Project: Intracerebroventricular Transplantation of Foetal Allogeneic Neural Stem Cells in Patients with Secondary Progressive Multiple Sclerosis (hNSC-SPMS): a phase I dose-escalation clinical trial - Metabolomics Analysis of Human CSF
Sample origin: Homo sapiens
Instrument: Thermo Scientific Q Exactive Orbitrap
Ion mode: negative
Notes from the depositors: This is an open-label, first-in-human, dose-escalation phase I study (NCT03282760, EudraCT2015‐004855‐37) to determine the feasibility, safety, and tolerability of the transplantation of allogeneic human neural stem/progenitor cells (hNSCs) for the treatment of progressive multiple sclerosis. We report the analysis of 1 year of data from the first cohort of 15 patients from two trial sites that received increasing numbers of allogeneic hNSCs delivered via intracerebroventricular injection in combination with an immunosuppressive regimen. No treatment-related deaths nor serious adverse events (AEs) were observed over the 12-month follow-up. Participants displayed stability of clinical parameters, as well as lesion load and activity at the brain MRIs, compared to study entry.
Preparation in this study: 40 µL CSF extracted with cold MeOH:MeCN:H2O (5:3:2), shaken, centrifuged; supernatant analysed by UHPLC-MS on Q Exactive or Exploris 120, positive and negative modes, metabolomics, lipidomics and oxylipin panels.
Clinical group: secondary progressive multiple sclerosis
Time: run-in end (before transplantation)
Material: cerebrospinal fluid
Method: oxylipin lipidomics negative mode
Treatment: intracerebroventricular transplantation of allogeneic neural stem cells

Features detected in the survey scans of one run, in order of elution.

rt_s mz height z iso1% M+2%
214 235.926 6.7e4 - - -
214 431.265 3.4e4 - - -
214 127.039 2.8e4 - - -
214 459.203 1.8e5 1 25 -
214 593.123 7.7e4 - - -
214 191.107 5.4e4 - - -
214 309.171 2.6e4 - - -
214 264.030 2.6e4 - - -
214 505.094 2.3e4 - - -
215 194.923 2.4e4 - - -
215 200.858 2.4e4 - - -
215 316.075 2.2e4 - - -
215 351.034 1.7e5 1 24 45
215 195.138 1.5e5 1 12 -
215 228.003 3.2e4 - - -
215 413.975 2.6e4 - - -
215 137.035 2.1e4 - - -
215 211.133 6.8e4 - - -
215 229.180 4.3e4 - - -
215 292.995 3.6e4 - - -
216 227.004 3.3e5 - - -
216 289.937 1.5e5 - - -
216 405.090 3.7e4 - - -
216 403.946 3.6e4 - - -
216 209.154 2.8e4 - - -
216 208.976 2.6e4 - - -
216 223.170 2.5e4 - - -
216 361.064 5.3e4 - - -
216 315.058 1.3e5 1 15 -
216 243.018 2.6e4 - - -
217 221.082 2.4e5 1 14 -
217 601.323 7.8e4 1 30 -
217 325.250 6.1e4 - - -
217 223.133 4.0e4 - - -
217 289.069 3.6e4 - - -
217 500.090 3.3e4 1 51 -
217 249.153 2.6e4 - - -
217 329.176 2.3e4 - - -
217 197.118 2.0e4 - - -
218 449.150 7.2e4 - - -
218 419.051 4.2e4 - - -
218 427.032 2.9e4 - - -
218 533.239 2.7e4 - - -
218 445.296 2.8e5 1 33 -
218 118.926 4.6e4 - - -
218 513.283 3.6e4 - - -
218 481.272 2.1e4 - - -
218 102.932 2.0e4 - - -
218 132.922 3.0e4 - - -
219 287.062 6.3e4 - - -
219 505.208 2.5e4 - - -
219 372.239 2.3e4 - - -
219 211.046 2.0e4 - - -
219 167.019 1.6e5 - - -
219 150.008 1.4e5 - - -
219 187.097 1.2e5 - - -
219 209.067 8.6e4 - - -
219 286.064 6.6e4 - - -
219 146.922 5.8e4 - - -
219 150.988 3.7e4 - - -
219 209.129 2.2e4 - - -
220 223.376 1.6e5 1 14 -
220 239.445 8.6e4 - - -
220 225.113 5.7e4 - - -
220 269.131 4.7e4 - - -
220 251.129 3.9e4 - - -
220 339.182 2.8e4 - - -
220 277.034 2.6e4 - - -
220 401.254 2.3e4 - - -
220 167.143 2.2e4 - - -
220 239.129 2.7e5 1 14 -
220 222.684 8.9e4 - - -
220 307.117 5.0e4 - - -
220 311.063 2.8e4 - - -
220 583.256 2.6e4 - - -
221 159.893 6.0e4 - - -
221 161.961 2.3e4 - - -
222 407.280 5.6e4 - - -
222 451.023 3.9e4 - - -
222 222.678 1.1e5 - - -
222 238.671 5.7e4 - - -
222 448.307 5.2e4 1 28 -
222 243.124 2.4e4 - - -
223 239.446 7.3e4 - - -
223 501.205 5.5e4 - - -
223 267.161 3.1e4 - - -
223 127.039 2.6e4 - - -
223 222.683 7.5e4 - - -
223 315.137 4.3e4 - - -
223 229.108 2.1e4 - - -
224 329.234 2.2e5 1 20 -
224 283.111 1.9e5 1 14 -
224 227.165 1.6e5 1 14 -
224 309.171 1.4e5 - - -
224 411.158 7.2e4 - - -
224 131.070 7.0e4 - - -
224 156.980 5.1e4 - - -
224 279.128 4.1e4 - - -
224 116.920 4.0e4 - - -
224 253.217 3.2e4 - - -
224 255.135 2.8e4 - - -
224 327.218 2.8e4 - - -
224 502.209 2.6e4 - - -
224 552.149 2.4e4 - - -
224 706.176 2.3e4 - - -
224 173.030 2.3e4 - - -
224 353.014 2.3e4 - - -
224 301.023 2.9e5 - - -
224 558.119 2.6e5 1 31 -
224 255.233 2.2e5 1 16 -
224 367.029 2.1e5 1 23 42
224 503.229 1.5e5 1 35 -
224 241.002 1.1e5 - - -
224 301.006 9.5e4 - - -
224 282.995 9.5e4 - - -
224 259.013 9.0e4 - - -
224 421.084 8.7e4 - - -
224 626.107 6.2e4 1 30 -
224 323.221 6.1e4 - - -
224 284.974 6.1e4 - - -
224 345.228 5.8e4 - - -
224 658.135 5.2e4 - - -
224 554.125 4.5e4 - - -
224 302.022 4.1e4 - - -
224 241.217 3.7e4 - - -
224 521.083 3.2e4 - - -
224 559.089 3.0e4 - - -
224 584.367 2.3e4 - - -
224 375.025 3.1e5 - - -
224 357.014 2.5e5 1 27 20
224 315.058 1.7e5 - - -
224 283.264 7.9e4 - - -
224 669.438 7.8e4 1 39 -
224 243.018 7.2e4 - - -
224 573.365 6.6e4 - - -
224 405.090 5.6e4 - - -
224 361.063 5.0e4 - - -
224 311.063 4.6e4 - - -
224 208.976 4.3e4 - - -
224 316.057 4.2e4 - - -
224 517.244 4.0e4 - - -
224 548.091 3.5e4 - - -
224 315.022 2.5e4 - - -
224 241.108 2.2e4 - - -
224 271.013 2.1e4 - - -
224 249.113 2.1e4 - - -
224 283.995 2.1e4 - - -
225 236.105 2.8e5 1 14 -
225 221.154 2.1e5 1 16 -
225 361.163 1.2e5 1 17 -
225 351.035 1.2e5 1 21 51
225 220.146 5.5e4 - - -
225 201.113 4.3e4 - - -
225 216.124 3.3e4 - - -
225 351.135 2.5e4 - - -
225 431.229 3.0e4 - - -
225 177.091 2.6e4 - - -
225 391.074 2.0e4 - - -
225 309.084 4.8e4 - - -
226 705.329 3.0e5 1 50 11
226 695.300 4.4e4 - - -
226 263.165 2.7e4 - - -
226 271.156 2.1e4 - - -
226 257.176 2.4e5 1 14 -
226 467.265 9.2e4 - - -
226 237.044 6.7e4 - - -
226 253.075 3.9e4 - - -
226 279.158 3.8e4 - - -
226 253.144 2.5e4 - - -
226 365.035 2.1e4 - - -
226 331.249 2.0e4 - - -
227 445.296 8.0e4 1 27 -
227 215.165 6.2e4 - - -
227 315.181 4.9e4 - - -
227 393.229 4.5e4 - - -
227 295.155 3.1e4 - - -
227 127.039 2.5e4 - - -
228 431.220 7.3e4 - - -
228 343.213 8.7e4 1 22 -
228 341.234 3.2e4 - - -
228 215.129 4.4e4 - - -
228 327.164 2.7e4 - - -
229 285.134 1.6e5 1 16 -
229 353.122 2.5e4 - - -
229 431.265 4.0e4 - - -
229 211.061 3.7e4 - - -
229 223.379 3.4e4 - - -
229 372.239 3.1e4 - - -
230 439.153 3.5e4 - - -
230 375.025 3.0e5 1 28 18
230 411.001 3.6e4 - - -
230 127.039 2.3e4 - - -
230 425.054 9.6e4 - - -
230 427.050 4.9e4 - - -
230 365.035 4.6e4 - - -
230 761.355 2.8e4 1 54 -
230 269.176 2.4e4 - - -
230 299.186 2.3e4 - - -
231 431.033 2.4e5 1 32 25
231 150.988 1.6e5 - - -
231 243.196 1.1e5 1 20 -
231 391.073 4.5e4 - - -
231 243.036 2.3e4 - - -
231 195.014 2.3e5 - - -
231 168.019 2.1e5 - - -
231 483.998 1.9e5 1 25 14
231 209.067 1.9e5 - - -
231 275.037 1.0e5 - - -
231 384.990 9.5e4 1 23 -
231 137.026 7.6e4 - - -
231 384.950 7.1e4 - - -
231 387.988 5.5e4 - - -
231 449.044 5.3e4 1 42 -
231 211.046 5.0e4 - - -
231 435.082 4.9e4 - - -
231 277.034 4.8e4 - - -
231 382.949 4.7e4 - - -
231 289.059 4.7e4 - - -
231 285.568 4.6e4 - - -
231 495.264 4.4e4 - - -
231 495.300 4.3e4 1 40 -
231 353.041 3.7e4 - - -
231 378.951 3.6e4 - - -
231 386.953 3.0e4 - - -
231 168.999 2.9e4 - - -
231 383.950 2.8e4 - - -
231 213.025 2.2e4 - - -
231 226.987 2.1e4 - - -
231 333.138 2.9e5 1 13 8
231 323.184 5.6e4 - - -
231 624.050 5.3e4 1 58 -
231 329.092 5.0e4 - - -
231 381.950 5.0e4 - - -
231 380.949 2.8e4 - - -
231 152.967 2.5e4 - - -
232 361.064 3.3e5 1 22 13
232 316.057 2.5e5 - - -
232 317.054 1.9e5 - - -
232 351.035 8.3e4 1 22 48
232 201.149 5.4e4 - - -
232 243.018 3.3e4 - - -
232 429.988 2.2e4 - - -
232 289.106 2.2e4 - - -
232 267.124 1.4e5 1 19 -
232 223.134 3.7e4 - - -
232 444.040 2.9e4 - - -
232 401.993 2.1e4 - - -
233 273.171 4.7e4 - - -
233 449.062 4.5e4 - - -
233 501.052 3.8e4 1 48 -
233 433.281 2.3e4 - - -
233 447.064 1.7e5 - - -
233 387.287 1.7e5 1 19 -
233 197.154 4.0e4 - - -
233 173.030 2.0e4 - - -
233 241.144 1.1e5 - - -
233 573.365 2.5e4 - - -
233 325.202 2.4e4 - - -
233 127.037 2.2e4 - - -
234 375.025 3.1e5 1 25 15
234 357.014 2.9e5 1 25 17
234 211.061 8.0e4 - - -
234 222.679 4.9e4 - - -
234 386.291 4.4e4 - - -
234 393.105 2.9e4 - - -
234 411.001 2.3e4 - - -
234 353.122 2.3e4 - - -
234 285.134 8.0e4 - - -
234 311.063 5.8e4 - - -
234 421.157 4.8e4 - - -
234 487.255 4.3e4 - - -
235 302.005 2.6e5 - - -
235 427.033 2.0e5 1 23 52
235 303.003 1.9e5 1 11 -
235 439.053 1.1e5 1 26 -
235 368.993 1.1e5 - - -
235 437.061 9.7e4 1 33 -
235 228.966 8.7e4 - - -
235 225.149 5.8e4 - - -
235 481.088 5.1e4 - - -
235 235.007 4.7e4 - - -
235 343.053 3.1e4 - - -
235 271.013 3.0e4 - - -
235 181.159 2.9e4 - - -
235 487.994 2.7e4 - - -
235 151.987 2.0e4 - - -
235 150.008 1.3e5 - - -
235 249.978 6.2e4 - - -
235 249.149 5.8e4 - - -
235 429.048 5.6e4 - - -
235 477.965 2.6e4 - - -
235 444.996 2.6e4 - - -
235 503.049 2.3e4 - - -
236 150.988 1.7e5 - - -
236 375.060 1.1e5 1 18 -
236 371.812 5.1e4 - - -
236 417.072 2.8e4 - - -
236 370.316 2.4e4 - - -
236 355.036 2.1e4 - - -
236 431.033 3.1e5 1 36 20
236 283.155 1.6e5 - - -
236 224.032 1.1e5 - - -
236 435.082 1.1e5 1 29 26
236 479.109 9.5e4 1 32 16
236 448.064 6.4e4 - - -
236 282.995 1.2e5 - - -
236 335.003 9.4e4 - - -
236 302.022 7.7e4 - - -
236 337.000 3.7e4 - - -
236 303.020 2.9e4 - - -
236 283.994 2.6e4 - - -
236 311.187 2.3e4 - - -
237 527.021 2.2e5 1 43 33
237 436.970 6.7e4 - - -
237 229.144 6.5e4 - - -
237 271.192 1.2e5 1 17 -
237 266.104 9.0e4 1 12 -
237 223.376 6.4e4 - - -
237 358.993 4.3e4 - - -
237 507.224 2.2e5 1 25 -
237 320.190 6.1e4 - - -
237 529.206 3.5e4 - - -
237 222.683 3.3e4 - - -
238 269.212 1.7e5 1 19 -
238 233.028 1.1e5 - - -
238 307.191 9.4e4 1 20 -
238 421.030 9.1e4 1 25 -
238 391.270 6.4e4 1 23 -
238 433.281 2.1e4 - - -
239 291.016 1.3e5 1 16 -
239 477.965 2.3e4 - - -
239 285.207 2.6e5 1 19 -
240 284.974 4.4e4 - - -
240 341.179 2.1e4 - - -
241 345.068 1.2e5 - - -
241 447.312 8.3e4 1 38 -
241 414.323 7.3e4 1 35 -
241 277.144 6.4e4 - - -
241 501.052 5.5e4 - - -
241 493.069 4.5e4 - - -
241 450.044 2.7e4 - - -
241 239.165 2.5e4 - - -
241 301.023 2.7e5 - - -
241 312.496 2.0e5 - - -
241 687.318 1.2e5 1 52 -
241 257.212 5.6e4 - - -
241 157.097 4.9e4 - - -
241 367.014 4.7e4 - - -
241 302.022 3.5e4 - - -
241 579.999 2.3e4 - - -
241 130.050 2.1e4 - - -
241 238.672 2.1e4 - - -
242 312.506 3.0e5 - - -
242 297.582 2.7e5 1 26 -
242 558.017 2.3e5 1 33 16
242 680.076 2.0e5 1 60 36
242 381.054 2.0e5 1 32 22
242 296.518 1.7e5 - - -
242 413.003 1.5e5 1 29 26
242 239.023 1.4e5 - - -
242 296.509 1.1e5 - - -
242 138.026 1.0e5 - - -
242 458.001 9.9e4 1 34 -
242 416.002 9.2e4 - - -
242 313.504 8.1e4 - - -
242 157.122 5.6e4 - - -
242 311.063 5.5e4 - - -
242 151.050 5.5e4 - - -
242 333.138 5.2e4 - - -
242 225.111 5.1e4 - - -
242 403.110 5.0e4 - - -
242 417.002 5.0e4 - - -
242 343.053 4.7e4 - - -
242 341.074 4.5e4 - - -
242 458.968 4.0e4 - - -
242 412.007 3.7e4 - - -
242 403.048 3.1e4 - - -
242 301.041 3.2e5 1 12 -
242 317.055 1.6e5 - - -
242 240.064 1.2e5 - - -
242 313.496 9.8e4 - - -
242 353.049 5.4e4 - - -
242 314.490 5.2e4 - - -
242 455.969 4.5e4 - - -
242 287.222 4.4e4 - - -
242 151.079 4.3e4 - - -
242 389.255 3.7e4 - - -
242 193.098 3.5e4 - - -
242 433.012 3.1e4 - - -
242 127.039 2.6e4 - - -
242 285.942 2.3e4 - - -
242 427.032 2.2e4 - - -
242 209.129 2.0e4 - - -
242 133.068 1.3e5 - - -
242 451.023 9.8e4 - - -
242 159.008 9.2e4 - - -
242 457.969 4.1e4 - - -
242 395.004 3.6e4 - - -
242 153.058 3.5e4 - - -
242 452.970 3.4e4 - - -
